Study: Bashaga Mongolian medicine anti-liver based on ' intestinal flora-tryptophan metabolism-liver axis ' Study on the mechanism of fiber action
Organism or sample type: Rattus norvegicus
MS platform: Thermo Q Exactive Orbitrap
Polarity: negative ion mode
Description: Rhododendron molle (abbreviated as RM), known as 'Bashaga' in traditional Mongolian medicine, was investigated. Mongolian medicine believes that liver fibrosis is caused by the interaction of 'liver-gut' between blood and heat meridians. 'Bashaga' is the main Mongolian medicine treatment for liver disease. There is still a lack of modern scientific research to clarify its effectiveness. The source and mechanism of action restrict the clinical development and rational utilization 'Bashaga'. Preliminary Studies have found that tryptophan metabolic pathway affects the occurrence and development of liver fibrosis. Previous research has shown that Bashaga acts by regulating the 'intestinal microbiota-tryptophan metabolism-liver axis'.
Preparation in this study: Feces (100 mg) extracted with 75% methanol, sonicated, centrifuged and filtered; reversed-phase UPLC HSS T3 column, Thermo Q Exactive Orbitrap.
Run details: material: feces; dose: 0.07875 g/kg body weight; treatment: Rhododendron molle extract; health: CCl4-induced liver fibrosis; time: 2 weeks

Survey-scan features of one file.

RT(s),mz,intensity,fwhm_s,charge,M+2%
163,144.922,2.7e5,79,-,-
163,747.268,2.0e5,13,1,-
163,701.261,6.3e4,11,-,-
165,164.057,4.4e5,6,-,-
165,500.162,3.7e5,6,-,-
165,326.091,3.5e5,8,-,-
165,257.971,3.4e5,6,-,-
165,147.029,3.3e5,8,-,-
165,236.023,2.8e5,10,-,-
165,240.968,2.5e5,6,-,-
165,198.088,2.0e5,13,-,-
165,260.114,1.9e5,8,-,-
165,116.920,1.8e5,41,-,-
165,179.001,1.8e5,10,-,-
165,417.743,1.8e5,8,3,-
165,359.065,1.7e5,8,-,-
165,171.910,1.7e5,45,-,-
165,258.110,1.6e5,10,-,-
165,399.115,1.6e5,13,-,-
165,132.922,1.4e5,10,-,-
165,337.070,1.3e5,10,-,-
165,797.256,9.5e4,13,-,-
165,627.117,7.4e4,8,-,-
165,358.162,6.7e4,10,-,-
165,764.256,6.4e4,11,-,-
165,314.136,6.0e4,13,-,-
165,160.024,6.0e4,10,-,-
165,473.151,5.8e4,11,-,-
165,843.261,4.9e4,21,-,-
167,198.040,4.2e5,8,-,-
167,307.097,3.3e5,8,1,-
167,495.185,2.7e5,8,-,-
167,291.018,2.4e5,10,-,-
167,232.082,2.1e5,10,-,-
167,320.045,2.1e5,8,-,-
167,268.997,2.0e5,6,-,-
167,619.172,2.0e5,10,-,-
167,320.099,1.9e5,10,-,-
167,154.050,1.9e5,10,-,-
167,281.034,1.7e5,13,-,-
